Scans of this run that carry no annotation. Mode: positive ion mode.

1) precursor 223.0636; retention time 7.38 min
56.9654:129
73.0475:83
91.0579:117
100.9915:69
131.0016:466
144.0686:79
149.0122:999
167.0224:177
172.0282:91
207.0326:65
209.0117:88
223.0661:123

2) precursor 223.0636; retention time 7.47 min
56.9654:167
73.0473:88
75.0441:55
91.0581:84
100.9912:93
112.9910:56
131.0018:491
149.0120:999
167.0224:182
172.0283:61
207.0329:94
209.0115:128
212.9076:46
223.0630:167

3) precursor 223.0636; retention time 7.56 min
56.9656:117
73.0474:68
91.0578:130
100.9917:62
119.0018:52
131.0016:455
144.0688:59
149.0122:999
167.0229:234
172.0283:74
207.0335:66
209.0108:107
223.0631:157

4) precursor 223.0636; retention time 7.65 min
56.9655:181
73.0474:79
75.0400:51
91.0577:62
93.0706:53
100.9908:56
131.0014:425
144.0686:101
149.0121:999
167.0224:191
207.0329:88
209.0110:142
223.0634:206

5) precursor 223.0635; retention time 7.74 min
54.9386:45
56.9654:201
73.0473:95
91.0579:76
112.9917:57
123.1640:46
131.0016:380
144.0690:43
149.0121:999
167.0227:178
171.0137:62
207.0323:48
209.0113:134
223.0662:113

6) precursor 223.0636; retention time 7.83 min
56.9656:153
73.0474:86
91.0578:78
112.9918:63
131.0018:446
149.0120:999
167.0224:237
171.0144:52
207.0339:95
209.0126:141
223.0655:75

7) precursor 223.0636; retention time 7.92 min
56.9654:156
64.0040:49
73.0474:66
74.9760:45
91.0577:96
114.8764:54
131.0017:409
144.0679:85
149.0120:999
167.0224:171
172.0278:76
207.0316:63
209.0121:133
223.0636:158

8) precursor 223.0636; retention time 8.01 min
56.9653:234
73.0473:100
91.0575:117
94.9210:50
100.9909:53
112.9911:90
131.0017:453
136.9806:52
144.0680:82
149.0121:999
167.0222:210
172.0271:96
209.0119:114
223.0638:150

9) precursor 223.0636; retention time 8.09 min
56.9655:178
73.0473:123
77.9808:46
91.0575:81
100.9909:54
131.0016:490
144.0685:94
149.0120:999
167.0229:183
172.0282:64
207.0336:67
209.0117:83
223.0640:191

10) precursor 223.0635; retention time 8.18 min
56.9654:186
73.0472:90
91.0578:72
100.9914:62
107.0860:63
112.9912:73
131.0014:389
149.0121:999
167.0225:199
207.0322:73
209.0106:75
223.0638:195

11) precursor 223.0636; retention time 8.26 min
51.9107:53
56.9655:189
73.0474:95
91.0575:116
93.0702:60
131.0015:495
149.0121:999
167.0229:178
207.0327:86
209.0130:138
213.7677:49
223.0658:110

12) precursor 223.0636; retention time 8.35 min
51.0640:54
56.9654:197
73.0473:69
75.0447:52
91.0578:86
113.0213:56
131.0014:557
149.0121:999
167.0223:179
207.0338:64
223.0627:175

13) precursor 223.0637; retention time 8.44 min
56.9654:134
73.0473:77
91.0580:56
113.0004:45
131.0016:537
133.0971:50
149.0122:999
167.0229:206
171.0143:99
172.0276:67
207.0333:114
209.0113:116
223.0641:152

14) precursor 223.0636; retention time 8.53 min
56.9653:155
73.0472:90
91.0575:60
100.9913:54
112.9907:64
131.0016:468
144.0680:52
149.0121:999
167.0227:158
171.0144:84
172.0279:66
207.0322:87
209.0116:108
223.0635:149

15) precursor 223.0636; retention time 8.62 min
56.9656:182
91.0577:99
93.0547:60
112.9913:65
131.0015:519
144.0683:67
149.0121:999
153.0041:56
167.0228:159
171.0136:63
197.0664:62
207.0322:57
209.0112:112
223.0653:88

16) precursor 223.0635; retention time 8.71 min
56.9654:144
73.0475:95
91.0574:55
100.9913:73
106.9369:58
131.0015:445
144.0674:81
149.0121:999
167.0224:176
171.0142:118
172.0278:69
207.0340:62
209.0124:90
223.0649:83

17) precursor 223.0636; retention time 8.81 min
56.9654:177
67.0029:51
73.0474:74
91.0576:106
100.9908:54
131.0016:494
144.0675:70
149.0121:999
160.1490:47
167.0221:155
171.0136:114
207.0306:53
209.0116:114
223.0650:87

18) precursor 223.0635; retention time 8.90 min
56.9654:176
73.0471:117
91.0576:85
100.9908:57
131.0015:432
144.0682:69
147.8396:51
149.0119:999
167.0227:220
171.0137:130
197.0656:96
207.0331:73
209.0110:98
223.0657:86

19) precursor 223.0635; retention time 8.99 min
56.9655:166
73.0474:102
91.0575:69
100.9911:71
112.9906:66
131.0015:407
144.0682:97
149.0121:999
167.0223:142
171.0141:80
172.0270:61
207.0322:79
209.0116:96
223.0636:162

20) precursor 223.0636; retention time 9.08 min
56.9653:170
73.0474:72
91.0580:54
98.9753:60
131.0016:411
144.0672:82
149.0120:999
167.0220:185
171.0138:115
172.0274:78
197.0665:83
207.0331:64
209.0110:134
223.0655:106

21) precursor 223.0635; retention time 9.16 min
56.9655:134
91.0581:90
93.9048:44
131.0013:458
144.0682:71
149.0121:999
167.0231:179
171.0141:93
197.0659:127
207.0320:85
223.0638:179

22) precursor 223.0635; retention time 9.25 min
56.9654:181
73.0474:94
91.0577:98
112.9913:61
131.0014:410
144.0686:57
149.0120:999
153.0034:66
167.0233:125
171.0136:121
197.0658:95
207.0331:62
209.0121:82
223.0630:163

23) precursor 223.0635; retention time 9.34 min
56.9653:185
73.0473:76
75.0608:54
91.0572:87
131.0013:459
132.0817:60
149.0119:999
153.0046:64
167.0231:242
171.0135:173
197.0664:113
209.0115:118
219.0518:189
223.0640:154

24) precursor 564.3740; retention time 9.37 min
57.0706:130
74.0969:999
94.1141:64
160.9661:53
224.1423:106

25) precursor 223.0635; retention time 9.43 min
56.9656:169
73.0473:82
91.0579:92
112.9910:77
131.0017:379
144.0681:69
149.0121:999
153.0031:69
167.0223:159
171.0142:213
197.0661:171
207.0326:99
209.0124:130
223.0663:282

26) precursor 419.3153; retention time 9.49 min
57.0706:543
71.0862:999
85.1017:410
149.0232:831
217.9712:285

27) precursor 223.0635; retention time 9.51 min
56.9655:151
73.0475:81
91.0576:123
131.0014:464
144.0683:99
149.0121:999
153.0036:100
167.0227:180
171.0139:202
172.0283:77
197.0664:161
207.0336:87
209.0110:121
223.0639:218

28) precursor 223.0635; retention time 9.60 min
56.9653:191
73.0473:122
91.0577:84
98.9756:54
112.9910:56
131.0015:338
144.0682:81
149.0121:999
153.0034:57
167.0220:72
171.0140:164
197.0659:129
209.0119:90
223.0631:190

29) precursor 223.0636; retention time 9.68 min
56.9655:172
73.0475:85
131.0017:441
144.0680:80
149.0120:999
153.0033:86
155.0191:60
167.0228:183
171.0134:248
172.0283:75
197.0661:176
223.0644:172

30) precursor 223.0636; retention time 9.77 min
56.9654:147
73.0473:80
91.0577:92
93.0696:63
131.0016:493
149.0122:999
153.0023:64
167.0227:151
171.0134:213
172.0280:108
197.0655:150
207.0318:62
209.0102:119
223.0661:84

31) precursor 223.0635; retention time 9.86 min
56.9655:155
73.0474:72
91.0576:83
100.9911:82
131.0016:490
149.0120:999
153.0033:90
167.0231:200
171.0137:255
172.0276:84
185.1697:59
197.0662:208
209.0120:83
223.0654:109

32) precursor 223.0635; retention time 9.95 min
56.9655:182
91.0577:78
100.9912:71
112.9911:69
131.0017:514
144.0683:109
149.0122:999
153.0035:135
167.0229:254
171.0137:270
172.0287:106
197.0660:325
209.0121:77
223.0635:235

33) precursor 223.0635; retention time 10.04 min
56.9655:178
73.0474:103
98.9757:78
100.9909:77
112.9912:59
131.0017:425
149.0121:999
153.0029:77
167.0226:167
171.0139:288
197.0671:231
207.0327:56
209.0107:71
223.0636:166

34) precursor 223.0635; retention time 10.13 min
56.9654:168
67.0710:56
73.0475:64
131.0019:504
144.0677:70
149.0121:999
153.0031:98
167.0226:148
171.0140:318
172.0278:67
197.0650:157
207.0316:89
209.0102:96
223.0658:93

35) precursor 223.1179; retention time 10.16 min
56.9656:180
91.0574:87
112.9915:59
131.0016:436
149.0121:999
153.0030:106
155.0193:75
167.0229:188
171.0145:257
172.0291:60
197.0661:235
209.0121:80
216.9446:360
223.1158:59

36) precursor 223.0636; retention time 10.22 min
56.9655:164
73.0473:69
112.9910:63
131.0018:484
149.0121:999
153.0033:75
155.0190:90
167.0228:281
171.0139:341
171.0277:63
197.0664:272
207.0316:94
209.0112:127
223.0638:175

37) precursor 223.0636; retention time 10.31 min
56.9656:164
57.0706:52
73.0475:88
98.9761:56
98.9870:52
100.9920:55
112.9913:53
119.0017:72
131.0015:465
144.0679:73
149.0120:999
167.0229:205
209.0122:82
223.0641:155

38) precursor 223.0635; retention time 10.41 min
56.9655:148
73.0473:69
91.0580:94
100.9908:74
131.0017:448
144.0688:90
149.0120:999
167.0229:168
172.0275:86
179.2152:56
209.0119:106
223.0664:99

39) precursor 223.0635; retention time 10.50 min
56.9655:217
61.8957:50
91.0577:75
100.9916:52
121.1142:48
131.0015:477
144.0692:51
144.8338:53
149.0122:999
151.8684:52
167.0229:237
167.1413:69
174.9539:55
223.0648:96

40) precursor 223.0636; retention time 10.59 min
56.9655:201
73.0472:73
91.0579:112
98.9751:53
131.0018:463
144.0678:95
149.0120:999
164.0976:53
167.0228:198
172.0279:63
205.0389:59
209.0120:94
223.0661:95

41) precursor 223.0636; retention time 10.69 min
56.9654:209
67.9486:63
73.0474:105
131.0020:452
149.0121:999
167.0228:192
209.0119:131
223.0647:176

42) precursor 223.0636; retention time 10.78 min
56.9656:162
63.0753:57
73.0473:122
74.9675:67
131.0012:403
144.0679:80
149.0119:999
167.0227:155
172.0286:117
207.0353:71
209.0111:121
223.0650:126

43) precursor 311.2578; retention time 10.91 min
55.0549:555
57.0342:479
57.0705:294
67.0548:484
69.0705:999
81.0704:677
83.0861:723
93.0703:290
95.0859:599
97.1016:516
107.0858:224
121.1010:416
135.1169:231
311.2569:624

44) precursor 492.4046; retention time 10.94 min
57.0706:110
74.0970:999
287.9175:35
303.3214:49

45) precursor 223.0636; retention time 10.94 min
56.9654:191
73.0474:92
76.9297:69
86.9305:71
91.0574:111
95.0856:78
109.1483:73
131.0016:456
149.0122:999
167.0220:215
172.0266:66
194.0932:69
209.0126:106
223.0644:165

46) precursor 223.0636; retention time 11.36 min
56.9654:176
73.0472:134
91.0579:107
95.0864:88
105.0335:126
131.0013:376
145.0653:137
149.0121:999
167.0230:194
172.0285:137
208.0892:146
223.0642:134

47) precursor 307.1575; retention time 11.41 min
197.0112:383
198.9923:132
210.9908:146
213.0061:456
214.9856:591
225.0425:173
229.0013:999
232.9958:138
239.0577:134
241.0372:159
247.0114:191
255.0526:186
257.0325:252
307.1560:128

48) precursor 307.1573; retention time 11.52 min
197.0110:275
198.9905:218
210.9915:95
213.0065:415
214.9859:564
225.0424:126
229.0013:999
232.9954:125
239.0583:146
241.0376:118
247.0119:171
255.0531:124
257.0327:240
307.1569:113

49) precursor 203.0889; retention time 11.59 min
69.0705:18
105.0708:15
133.1011:20
143.0857:19
147.1173:19
157.1010:27
159.1164:17
170.1091:17
171.0553:634
185.1327:36
203.0889:999

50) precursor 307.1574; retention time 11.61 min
196.9757:80
197.0120:283
198.9915:163
213.0064:345
214.9857:513
225.0432:172
229.0013:999
232.9966:80
239.0593:98
241.0380:123
247.0125:120
255.0540:101
257.0324:217
307.1579:135

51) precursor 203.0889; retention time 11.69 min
69.0703:20
95.0855:17
133.1009:24
143.0855:14
147.1165:20
157.1010:13
159.1171:15
161.0961:22
171.0552:631
185.1325:29
203.0889:999

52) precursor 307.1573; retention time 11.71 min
197.0113:294
198.9903:246
210.9913:84
213.0062:407
214.9855:543
225.0432:149
229.0012:999
232.9961:114
239.0581:105
241.0377:138
247.0111:168
255.0531:123
257.0326:207
307.1562:102

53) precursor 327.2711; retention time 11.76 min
55.0547:32
57.0705:41
61.0112:38
77.0059:433
81.0700:37
95.0162:999
95.0860:40
118.0320:68
173.1325:41
225.1633:62
281.2263:47
303.3211:102
309.2596:35
327.2718:177

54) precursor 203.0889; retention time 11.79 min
95.0857:20
105.0698:15
119.0854:26
133.1013:22
147.1170:26
157.1013:20
161.0964:19
170.1083:16
171.0551:608
180.0034:12
185.1322:21
199.0559:14
203.0887:999

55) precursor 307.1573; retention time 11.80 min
197.0115:274
198.9910:193
210.9908:92
213.0065:407
214.9856:543
225.0426:140
229.0013:999
232.9964:104
239.0580:113
241.0377:160
247.0118:146
255.0531:151
257.0327:246
307.1570:128

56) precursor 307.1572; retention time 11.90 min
197.0113:277
198.9908:205
210.9905:89
213.0063:352
214.9855:532
225.0430:173
229.0013:999
232.9966:93
239.0584:153
241.0374:147
247.0119:175
255.0540:135
257.0326:201
307.1560:128

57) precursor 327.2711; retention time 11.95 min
67.0547:35
69.0702:34
77.0058:443
81.0702:44
83.0859:40
95.0163:999
95.0858:43
97.1017:25
109.0316:26
109.1015:34
113.0269:32
118.0317:75
131.0514:32
327.2736:112

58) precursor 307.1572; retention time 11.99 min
197.0118:287
198.9913:183
210.9909:109
213.0063:421
214.9856:547
225.0431:192
229.0013:999
232.9961:105
239.0582:119
241.0377:143
247.0122:145
255.0531:147
257.0325:237
307.1571:147

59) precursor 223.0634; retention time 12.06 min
56.9654:259
73.0470:111
81.0701:98
82.9017:96
91.0579:110
100.9918:110
131.0017:358
144.0687:142
149.0119:999
149.0238:125
167.0226:188
218.1308:101
219.2108:185
219.2356:211

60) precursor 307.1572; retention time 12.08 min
197.0116:261
198.9911:191
210.9907:81
213.0064:402
214.9857:518
225.0431:123
229.0012:999
232.9958:107
239.0577:131
241.0374:147
247.0110:121
255.0523:107
257.0325:231
307.1589:113

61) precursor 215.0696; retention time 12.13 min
65.8988:41
65.9961:38
74.0969:149
106.8958:40
197.1288:268
198.8745:41
215.0695:999

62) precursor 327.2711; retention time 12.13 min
57.0705:29
67.0547:35
69.0704:39
77.0059:388
81.0702:53
83.0858:29
95.0163:999
95.0859:33
109.0317:26
118.0317:64
145.0677:30
327.2711:179

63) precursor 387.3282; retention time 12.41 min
71.0121:66
77.0058:156
82.9858:58
95.0163:742
107.0159:259
117.0368:126
135.0472:999
303.3152:83

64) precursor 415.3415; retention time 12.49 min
74.0973:21
98.0973:23
107.1095:22
123.0249:23
137.0087:49
153.0036:216
155.0191:235
171.0139:999
179.0557:43
181.0703:28
186.0340:24
194.0290:51
197.0658:194
224.1977:37

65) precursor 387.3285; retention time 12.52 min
77.0058:103
95.0163:582
107.0162:274
117.0373:117
118.0318:60
133.0307:91
135.0471:999
368.7870:46

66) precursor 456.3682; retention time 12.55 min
74.0965:52
125.0230:58
149.1687:49
153.0034:204
155.0190:191
171.0139:999
191.9090:52
197.0660:319
357.7574:56

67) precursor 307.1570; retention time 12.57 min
197.0115:250
198.9909:205
213.0063:366
214.9856:514
225.0432:173
229.0013:999
230.9807:70
232.9964:143
239.0586:124
241.0377:124
247.0115:125
255.0533:72
257.0309:235
307.1576:107

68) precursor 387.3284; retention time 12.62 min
77.0059:150
95.0162:617
107.0162:322
109.0317:79
115.0209:39
117.0368:111
118.0323:60
133.0314:80
135.0472:999
224.2024:63
330.2240:48

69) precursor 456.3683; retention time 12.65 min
74.0967:82
97.1024:56
153.0029:259
155.0188:161
171.0139:999
179.0556:81
197.0658:318
216.9149:80
216.9406:365
303.3250:109
433.3496:58

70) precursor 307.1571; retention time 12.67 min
197.0124:205
198.9910:194
210.9906:80
213.0068:398
214.9855:469
217.2125:304
225.0434:142
229.0016:999
232.9953:75
239.0582:132
241.0374:124
247.0120:82
257.0318:223
307.1558:93

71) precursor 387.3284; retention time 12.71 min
63.8946:50
77.0060:121
83.9651:42
95.0161:629
107.0163:275
109.0317:63
117.0370:89
133.0318:60
135.0471:999
260.0215:52
303.3096:60
303.3421:66

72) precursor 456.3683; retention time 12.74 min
74.0969:84
137.0082:91
153.0033:339
155.0187:288
171.0137:999
179.0553:64
197.0661:493
218.8486:267
301.8514:62
390.8826:60
433.3495:81

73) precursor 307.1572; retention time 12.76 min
197.0107:248
198.9914:217
210.9908:84
213.0065:435
214.9857:530
225.0420:92
229.0011:999
232.9955:86
239.0574:128
241.0373:181
247.0116:155
255.0532:132
257.0324:219
307.1572:129

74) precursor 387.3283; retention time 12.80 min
58.0742:41
61.0111:47
77.0058:68
95.0163:648
107.0161:289
109.0314:89
117.0376:83
118.0323:89
133.0318:58
135.0471:999
214.1580:221
363.3444:40

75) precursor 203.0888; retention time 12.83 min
171.0552:999
203.0861:628

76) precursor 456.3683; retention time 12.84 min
98.0741:37
109.0428:31
137.0083:42
153.0028:224
155.0193:203
171.0137:999
179.0558:57
181.0697:56
191.0355:37
197.0662:292
217.8046:237
303.3251:80
406.4967:46

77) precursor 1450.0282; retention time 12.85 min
185.0422:21
243.0831:26
311.2569:26
313.2715:28
467.2611:83
495.2918:328
497.3078:179
723.5009:887
749.5166:999
749.6787:21

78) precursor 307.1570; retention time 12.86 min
197.0115:284
198.9910:167
213.0070:341
214.9858:534
225.0425:165
229.0013:999
230.9805:51
232.9970:110
239.0579:123
241.0386:146
247.0120:173
255.0531:114
257.0326:237
303.3374:187

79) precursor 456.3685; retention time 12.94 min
104.0333:36
146.1129:41
153.0031:207
155.0191:224
159.1850:38
171.0140:999
176.1323:40
179.0549:86
194.0295:62
197.0660:354
303.3257:91
305.0457:38
433.3488:57

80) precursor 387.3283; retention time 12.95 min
77.0057:176
95.0162:752
107.0160:300
117.0369:104
133.0315:97
135.0472:999
171.0115:52
207.8477:53
303.3396:63

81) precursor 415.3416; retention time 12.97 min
137.0082:42
153.0034:211
155.0190:215
156.9990:23
171.0138:999
179.0552:28
194.0299:30
197.0658:210
224.2003:22

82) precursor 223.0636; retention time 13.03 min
55.0593:78
56.9654:171
91.0575:91
131.0015:476
144.0684:96
146.0558:87
149.0121:999
167.0233:139
207.0332:80
209.0108:140
213.9060:86
223.0646:124

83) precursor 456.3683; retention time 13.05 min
89.9800:31
91.0055:37
137.0083:85
147.8283:31
153.0033:259
155.0188:225
171.0138:999
179.0555:65
194.0288:42
197.0660:326

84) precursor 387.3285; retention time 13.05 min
77.0058:74
93.0370:35
95.0164:611
107.0163:242
109.0318:65
113.0268:41
115.0205:43
117.0370:103
118.0321:66
133.0317:47
135.0472:999
217.7880:42
217.8139:101
303.3237:53

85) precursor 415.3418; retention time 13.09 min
137.0082:71
153.0033:212
155.0189:231
171.0139:999
179.0552:24
194.0298:38
197.0660:191

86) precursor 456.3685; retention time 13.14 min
92.0608:37
122.8727:36
137.0083:74
153.0032:288
155.0193:238
171.0139:999
179.0540:44
194.0300:44
197.0662:382
218.2417:43
335.1299:38
391.3065:43

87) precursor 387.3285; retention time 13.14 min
61.0107:30
77.0057:100
95.0163:640
107.0160:211
115.0211:52
117.0369:93
118.0319:73
133.0312:63
135.0472:999
137.9394:34
217.7995:195
303.3107:37

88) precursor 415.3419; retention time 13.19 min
137.0081:47
153.0032:190
155.0191:235
171.0139:999
179.0558:35
181.0705:33
194.0303:40
197.0662:219

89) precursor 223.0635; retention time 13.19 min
56.9656:165
73.0474:92
73.0843:71
91.0579:81
131.0018:498
144.0682:106
149.0122:999
167.0222:146
172.0292:104
209.0112:90
223.0661:116

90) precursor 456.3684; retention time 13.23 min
137.0092:71
153.0035:236
155.0188:181
171.0138:999
179.0553:80
181.0714:37
197.0661:334
219.9409:77
334.7099:35
393.7206:36
433.3543:36

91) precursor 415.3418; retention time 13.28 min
137.0088:65
153.0032:203
155.0189:251
171.0138:999
179.0557:29
194.0291:43
197.0659:233

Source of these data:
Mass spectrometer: Q Exactive HF
Study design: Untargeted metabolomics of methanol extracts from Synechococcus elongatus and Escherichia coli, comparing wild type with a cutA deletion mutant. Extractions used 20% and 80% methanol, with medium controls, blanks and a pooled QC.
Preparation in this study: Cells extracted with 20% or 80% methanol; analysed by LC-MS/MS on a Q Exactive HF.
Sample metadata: run type: medium control; medium: BG11; extract: 80% methanol
Study: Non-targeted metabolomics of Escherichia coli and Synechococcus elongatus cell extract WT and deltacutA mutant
